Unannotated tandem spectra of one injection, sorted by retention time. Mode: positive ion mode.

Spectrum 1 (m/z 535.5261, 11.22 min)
133.164 40
141.152 2
195.132 4
221.246 7
239.203 3
253.219 3
265.166 10
283.261 100
284.277 11
341.322 53
342.408 10
385.263 28
386.342 6
447.492 19
491.455 11
492.520 5

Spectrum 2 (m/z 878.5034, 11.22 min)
240.953 43
326.945 73
345.189 35
412.889 63
431.172 54
498.187 28
498.989 79
517.166 83
585.047 100
603.150 62
671.061 99
672.027 23
689.185 41
756.956 54
758.025 21
775.337 57
861.251 94
862.347 39

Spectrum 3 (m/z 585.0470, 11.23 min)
154.852 9
327.056 43
412.812 60
497.296 11
498.194 12
499.059 100

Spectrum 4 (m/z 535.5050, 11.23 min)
133.070 37
177.193 36
195.235 4
221.245 9
239.125 3
253.269 3
265.257 11
283.225 100
284.239 10
297.314 9
341.354 50
342.369 10
385.351 31
386.425 6
447.547 16
448.494 4
491.527 12
492.653 3

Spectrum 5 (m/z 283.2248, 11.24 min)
89.097 48
90.121 5
133.159 85
134.171 3
177.211 100
178.141 7
195.119 19
196.194 2
221.184 4
239.210 9
265.201 12

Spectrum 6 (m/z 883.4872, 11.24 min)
281.282 8
367.229 11
453.275 35
454.330 9
539.315 71
540.313 18
587.086 8
625.340 76
626.404 17
672.923 9
711.384 74
712.432 20
759.099 10
797.430 100
798.518 41
799.515 8
863.245 20
864.266 11

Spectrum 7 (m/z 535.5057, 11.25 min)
133.086 36
177.188 37
178.219 3
221.243 7
239.227 4
253.184 3
265.244 11
283.206 100
297.345 9
341.301 56
385.314 28
386.457 5
447.541 17
491.531 14
492.583 5

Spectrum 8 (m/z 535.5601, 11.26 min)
133.114 35
177.105 33
178.106 2
221.221 9
253.243 4
265.253 9
283.231 100
284.294 13
341.348 48
385.335 28
386.472 6
447.466 16
448.522 5
491.430 14
492.508 4

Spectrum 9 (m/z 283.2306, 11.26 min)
133.145 98
134.077 3
177.156 100
178.214 10
221.161 11
239.097 15
265.320 16
266.238 2

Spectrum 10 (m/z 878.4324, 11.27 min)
240.953 44
326.944 80
345.162 28
412.928 58
431.155 54
499.070 86
517.187 73
584.949 87
603.279 52
670.976 88
672.031 25
689.265 37
757.023 57
758.081 22
775.258 46
843.092 22
861.166 100
862.230 28

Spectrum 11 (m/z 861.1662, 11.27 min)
259.317 5
326.959 30
412.861 17
430.910 4
498.726 39
499.413 8
517.183 61
584.490 25
585.193 33
603.160 34
657.513 4
670.970 77
671.857 8
689.483 30
756.981 100
757.793 17
775.216 57
842.682 6

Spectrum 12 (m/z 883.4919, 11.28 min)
281.271 6
367.376 8
453.332 43
454.377 10
539.352 88
540.335 17
587.017 6
625.404 80
626.372 23
673.140 6
711.403 75
712.412 26
713.504 8
797.374 100
798.428 44
799.517 12
863.445 19
864.438 14

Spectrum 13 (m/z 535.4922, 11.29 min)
169.215 2
177.101 35
178.200 4
195.246 6
221.189 10
253.206 4
265.228 11
283.249 100
284.191 11
297.363 8
341.310 48
342.307 11
385.290 29
386.371 6
447.457 17
491.518 13
492.529 4

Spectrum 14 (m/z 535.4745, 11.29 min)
177.124 36
178.160 3
221.134 10
239.195 3
253.250 2
283.161 100
284.235 11
297.245 7
298.282 3
341.275 53
342.326 11
385.336 28
386.437 8
447.458 18
448.541 5
491.522 16
492.563 3

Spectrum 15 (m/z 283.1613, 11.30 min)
89.074 62
90.076 3
133.157 98
177.205 100
178.167 5
195.238 19
221.179 6
265.177 16

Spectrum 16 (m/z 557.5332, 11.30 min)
429.494 3
538.429 100
539.497 21
540.407 2
541.633 9
555.512 21

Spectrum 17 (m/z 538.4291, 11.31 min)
135.165 14
170.215 10
177.192 20
178.114 25
179.221 24
283.141 33
284.211 43
285.241 100
286.323 57
299.257 14
342.364 31
344.378 30
386.379 18
387.416 32
388.196 13
449.511 21
450.542 37
494.736 15

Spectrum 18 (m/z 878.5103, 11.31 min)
240.883 40
326.993 71
345.181 29
412.917 61
431.174 57
498.912 100
517.170 81
518.216 20
585.044 96
603.237 57
671.060 89
672.126 28
689.164 34
756.998 59
775.193 52
843.002 25
861.231 97
862.170 26

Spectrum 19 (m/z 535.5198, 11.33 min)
133.171 34
134.171 2
177.087 38
195.114 4
221.233 9
239.245 4
253.288 3
265.287 10
283.190 100
284.342 13
297.299 8
341.335 56
342.399 12
385.346 30
386.444 6
447.461 14
491.500 14
492.589 4

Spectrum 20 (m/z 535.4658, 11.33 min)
133.145 42
177.201 38
178.203 2
195.077 5
221.203 8
239.254 3
253.175 4
265.263 9
283.229 100
284.268 12
341.260 54
342.365 11
385.258 29
386.333 7
447.467 15
448.406 4
491.466 14
492.504 3

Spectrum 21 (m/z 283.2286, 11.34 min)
133.100 100
177.196 84
178.194 8
195.127 20
221.231 12
239.149 13
265.085 9

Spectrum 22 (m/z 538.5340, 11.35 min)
133.158 29
135.062 18
177.223 40
265.247 16
283.332 30
284.331 37
285.215 100
286.273 52
299.304 13
341.293 11
342.367 51
343.426 46
387.271 26
439.448 9
449.518 10
450.668 18
482.333 10
493.241 13

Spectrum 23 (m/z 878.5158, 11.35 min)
240.889 40
326.992 59
345.202 33
412.891 65
431.162 58
498.965 86
500.092 21
517.186 81
585.102 88
603.162 55
671.098 87
672.142 26
689.292 35
757.050 61
775.300 47
843.065 24
861.208 100
862.259 27

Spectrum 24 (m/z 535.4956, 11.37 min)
133.153 37
177.130 34
195.216 4
221.272 9
239.259 3
253.160 4
265.213 8
283.260 100
284.266 10
297.292 6
341.309 51
385.374 30
386.367 7
447.466 14
491.501 12
492.562 5

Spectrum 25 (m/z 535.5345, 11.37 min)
117.125 2
133.117 40
161.212 3
195.177 4
221.158 9
239.268 5
253.227 3
265.183 11
283.233 100
297.340 8
341.312 50
342.345 12
385.329 28
386.271 7
447.471 18
448.549 5
491.547 12
492.510 4

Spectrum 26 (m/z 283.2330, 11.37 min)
107.048 3
133.096 97
134.114 5
177.196 100
195.146 27
221.200 13
239.122 16
265.226 15

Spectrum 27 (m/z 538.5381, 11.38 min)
171.187 8
178.209 21
179.228 12
180.225 9
254.284 10
255.224 11
283.342 11
284.261 47
285.270 100
286.305 51
341.197 8
343.266 25
344.319 28
387.802 15
435.342 11
447.984 9
479.359 9
493.657 17

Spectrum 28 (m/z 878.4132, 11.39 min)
240.960 34
327.068 66
345.149 36
412.878 69
431.246 58
498.910 88
517.229 67
585.045 84
586.062 19
603.180 52
671.006 94
672.214 22
689.166 43
757.108 56
775.214 48
843.019 24
861.197 100
862.235 33

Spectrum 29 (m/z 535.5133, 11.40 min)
111.134 2
133.111 38
195.197 4
221.259 9
239.227 3
253.147 3
265.182 8
283.261 100
284.268 10
341.326 48
342.364 11
385.324 26
386.291 6
429.090 2
447.547 14
491.539 12
492.583 3

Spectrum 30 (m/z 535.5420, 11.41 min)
133.068 37
134.095 2
169.097 2
177.108 34
178.222 3
221.179 9
239.205 3
253.188 4
265.269 7
283.239 100
284.357 13
339.196 3
341.305 50
385.364 27
386.458 4
447.476 15
491.456 14

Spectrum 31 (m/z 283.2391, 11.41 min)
133.133 67
134.032 6
177.147 100
178.167 7
221.282 12
239.215 10
265.312 4

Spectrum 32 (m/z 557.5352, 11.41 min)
537.389 7
538.476 93
539.535 15
540.513 4
541.454 5
555.601 100

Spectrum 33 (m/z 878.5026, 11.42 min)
240.959 40
326.925 75
345.223 29
412.863 58
431.240 54
498.814 96
517.174 74
585.008 91
586.161 21
603.204 50
670.996 99
672.079 24
689.172 29
757.000 63
775.161 47
842.856 23
861.141 100
862.307 31

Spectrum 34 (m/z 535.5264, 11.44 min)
133.086 37
177.159 35
195.189 3
221.175 9
239.216 3
253.101 2
265.240 8
283.287 100
297.320 8
339.358 4
341.342 48
383.272 2
385.221 23
386.267 4
447.462 15
491.587 13
492.697 3

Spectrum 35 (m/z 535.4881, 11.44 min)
169.191 2
178.227 3
195.216 5
221.269 9
239.177 4
253.231 3
265.190 10
283.254 100
284.240 12
297.368 6
339.323 5
341.334 48
342.383 10
385.332 24
386.335 6
447.527 11
448.485 2
491.513 13

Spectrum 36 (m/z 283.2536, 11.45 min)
89.927 2
133.069 97
134.027 6
177.148 100
221.166 13
222.250 2
239.232 9
265.252 13

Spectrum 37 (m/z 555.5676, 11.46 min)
440.441 100

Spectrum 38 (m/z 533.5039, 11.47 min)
195.182 5
265.192 10
283.293 100
284.310 10
339.333 28
383.288 15
384.257 3
445.451 6
489.474 6

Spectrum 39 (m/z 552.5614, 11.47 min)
533.539 20
534.716 12
535.459 100
536.459 33

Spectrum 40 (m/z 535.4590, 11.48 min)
111.099 2
133.098 39
177.177 35
178.203 3
195.209 5
221.203 9
253.289 4
265.193 12
283.271 100
284.341 11
339.331 7
341.309 42
342.342 9
385.357 21
386.339 4
447.530 10
491.533 10
492.538 3

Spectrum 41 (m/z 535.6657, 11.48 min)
133.148 37
177.152 33
178.231 3
221.241 9
239.268 4
265.194 7
283.238 100
284.341 12
297.318 4
339.297 9
341.383 39
342.395 8
383.401 3
385.316 21
386.391 5
445.535 3
448.534 4
491.556 10

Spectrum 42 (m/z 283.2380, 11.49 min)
133.079 76
134.151 3
177.213 100
178.223 10
195.162 18
221.232 12
239.157 11
265.173 7

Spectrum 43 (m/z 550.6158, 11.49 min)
533.514 100
534.473 33
535.440 85

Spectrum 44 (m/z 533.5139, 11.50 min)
177.218 33
195.241 5
221.195 8
239.243 3
265.227 7
283.274 100
284.212 10
339.305 32
340.359 5
383.327 13
384.421 4
427.459 2
445.383 11
489.510 8
490.497 3

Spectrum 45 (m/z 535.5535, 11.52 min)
133.118 33
134.168 2
195.231 4
221.169 10
239.238 3
253.249 3
265.230 7
283.270 100
284.326 11
341.253 36
342.312 5
383.301 4
385.295 19
386.319 4
447.440 10
489.458 2
491.422 9
492.512 2

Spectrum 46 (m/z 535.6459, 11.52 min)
111.121 3
133.110 37
195.116 4
239.276 4
265.159 8
283.218 100
284.236 13
297.344 5
339.317 14
341.366 33
383.373 5
385.285 19
386.267 4
445.409 3
447.526 11
489.519 2
490.782 2
491.536 7

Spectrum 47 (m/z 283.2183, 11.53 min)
133.098 100
134.145 5
177.213 97
178.197 8
239.294 9
265.234 19

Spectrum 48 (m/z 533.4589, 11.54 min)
133.112 29
134.170 2
151.154 2
177.176 35
195.170 5
221.185 8
239.217 5
265.258 10
283.271 100
284.312 12
339.306 33
383.305 11
384.431 2
445.523 9
489.477 9

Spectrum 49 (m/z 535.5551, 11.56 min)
133.091 38
134.147 2
177.166 34
178.153 2
195.114 4
221.183 8
239.192 3
265.136 8
283.211 100
284.348 12
297.287 5
339.307 13
341.329 24
383.298 5
385.335 16
445.359 4
447.498 8
489.593 4

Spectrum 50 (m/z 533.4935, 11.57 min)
111.141 2
133.111 28
177.076 32
221.234 9
239.291 5
265.300 8
283.228 100
284.243 11
339.301 30
340.382 7
383.242 16
384.386 3
445.454 9
446.456 2
489.491 7

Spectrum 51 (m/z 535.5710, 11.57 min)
133.116 33
177.173 31
221.209 9
239.207 4
265.223 8
283.204 100
284.297 12
297.185 4
339.270 15
341.279 22
342.269 5
383.312 7
385.336 12
386.404 3
445.417 5
447.471 7
489.515 4
491.545 6

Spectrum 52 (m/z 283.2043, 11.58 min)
89.058 70
133.095 100
175.205 2
195.153 20
221.271 9
265.108 15

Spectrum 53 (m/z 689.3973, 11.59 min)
315.348 2
443.405 11
457.401 4
543.429 6
561.478 3
571.281 5
671.442 100
672.463 23

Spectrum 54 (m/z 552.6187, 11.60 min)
533.461 100
534.479 35
535.501 91
536.494 31

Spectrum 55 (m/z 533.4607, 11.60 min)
151.130 2
177.227 27
178.227 2
195.182 6
221.217 8
239.178 5
265.242 10
283.261 100
284.341 12
295.295 3
339.262 25
340.419 5
383.406 12
384.414 2
445.464 8
489.527 8
490.672 2

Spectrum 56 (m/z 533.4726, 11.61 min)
133.163 33
177.129 25
221.197 7
239.186 4
265.314 8
283.191 100
284.218 11
339.335 32
340.352 5
383.261 10
384.222 3
445.531 11
446.528 2
489.472 8
490.518 3

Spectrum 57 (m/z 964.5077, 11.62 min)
240.953 47
327.087 64
345.089 32
412.937 59
431.155 45
498.735 100
517.214 55
584.988 100
603.214 58
670.985 93
672.028 18
689.303 42
756.960 56
758.061 23
775.310 21
842.945 38
861.176 25
947.153 51

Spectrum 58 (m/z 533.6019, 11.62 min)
133.105 29
177.171 30
221.244 8
239.163 3
265.309 7
283.196 100
284.211 12
339.248 26
340.351 7
383.323 13
384.351 3
445.410 6
446.510 3
489.473 8
490.543 3
515.392 2
531.509 4

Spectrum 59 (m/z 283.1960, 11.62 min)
89.062 70
133.094 100
177.204 100
195.135 31
221.163 12
239.279 19
265.200 8

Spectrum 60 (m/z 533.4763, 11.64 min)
111.121 3
177.228 27
195.209 4
221.237 6
239.215 3
265.232 9
283.256 100
339.307 27
340.348 5
383.326 16
384.474 3
445.438 8
489.518 8
490.446 2

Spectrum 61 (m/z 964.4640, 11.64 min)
240.934 45
327.038 78
345.096 36
412.969 65
431.153 54
498.904 96
517.226 67
584.437 24
585.059 79
603.275 67
670.939 100
671.948 23
689.223 35
757.054 72
775.295 25
842.994 38
861.233 35
947.221 45

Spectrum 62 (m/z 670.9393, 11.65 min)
155.181 23
240.776 5
326.715 28
387.278 8
412.309 11
413.063 40
584.984 100

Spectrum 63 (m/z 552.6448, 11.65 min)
533.528 100
534.486 33
535.432 61
536.500 20

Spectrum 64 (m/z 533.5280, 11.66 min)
133.169 32
177.110 29
195.223 4
221.176 8
239.253 5
265.241 9
283.257 100
284.210 10
339.256 26
340.217 6
383.277 13
384.468 4
445.385 7
489.448 9
490.432 3

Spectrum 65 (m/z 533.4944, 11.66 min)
133.106 31
134.159 2
177.083 26
178.174 2
221.195 7
239.302 4
265.214 8
283.222 100
284.271 13
339.304 27
340.322 7
383.283 11
384.361 3
445.487 9
489.410 8
490.427 3
515.480 3
531.464 5

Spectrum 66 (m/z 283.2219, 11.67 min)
90.024 5
133.102 81
134.144 4
177.122 100
178.196 7
195.248 17
221.108 5
239.284 13
265.269 5

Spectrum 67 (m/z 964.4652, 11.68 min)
240.927 38
327.079 66
345.157 30
412.842 57
431.201 43
498.841 97
517.217 64
584.256 23
584.949 70
586.068 22
603.235 53
670.980 100
672.016 25
689.189 38
757.095 69
843.168 39
861.225 29
947.142 43

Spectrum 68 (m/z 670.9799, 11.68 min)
154.860 9
222.984 5
241.072 25
326.942 53
411.816 5
412.993 31
431.315 6
498.689 100
499.421 19
584.994 66

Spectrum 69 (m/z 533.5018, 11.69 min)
133.081 29
177.156 29
178.169 2
195.167 6
221.270 10
239.235 3
265.193 6
283.251 100
284.341 8
339.278 30
383.314 10
384.332 3
446.463 3
489.496 6
490.517 2

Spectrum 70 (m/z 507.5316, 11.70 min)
133.143 44
161.135 2
177.186 36
221.227 9
225.162 3
239.228 4
265.270 10
269.220 6
283.217 100
284.315 11
313.251 52
314.366 10
357.280 31
358.302 5
401.113 2
419.450 15
420.493 4
463.475 13

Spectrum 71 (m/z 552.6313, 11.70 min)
533.510 100
534.485 32
535.422 49
536.454 14

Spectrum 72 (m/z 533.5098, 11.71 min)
177.182 28
178.171 2
195.233 7
221.195 6
265.323 8
283.176 100
284.264 11
339.308 30
340.325 7
383.230 13
445.435 9
446.495 2
489.380 9

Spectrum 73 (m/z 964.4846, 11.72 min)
240.867 46
326.951 77
345.217 29
413.263 26
431.142 46
498.954 95
517.138 65
584.894 100
603.238 60
671.039 78
672.096 21
689.255 37
756.936 66
758.051 25
775.193 27
842.876 38
861.316 30
947.261 50

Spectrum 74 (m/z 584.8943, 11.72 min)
155.053 18
240.901 15
326.930 100
410.751 13
412.887 74
431.405 11
498.339 18
499.071 89
517.146 7

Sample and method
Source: Natrarchaeobius haloalkaliphilus
Acquired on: LTQ XL
Sample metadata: material: archaeal biomass lipid extract; setting: hypersaline lake isolate
Title: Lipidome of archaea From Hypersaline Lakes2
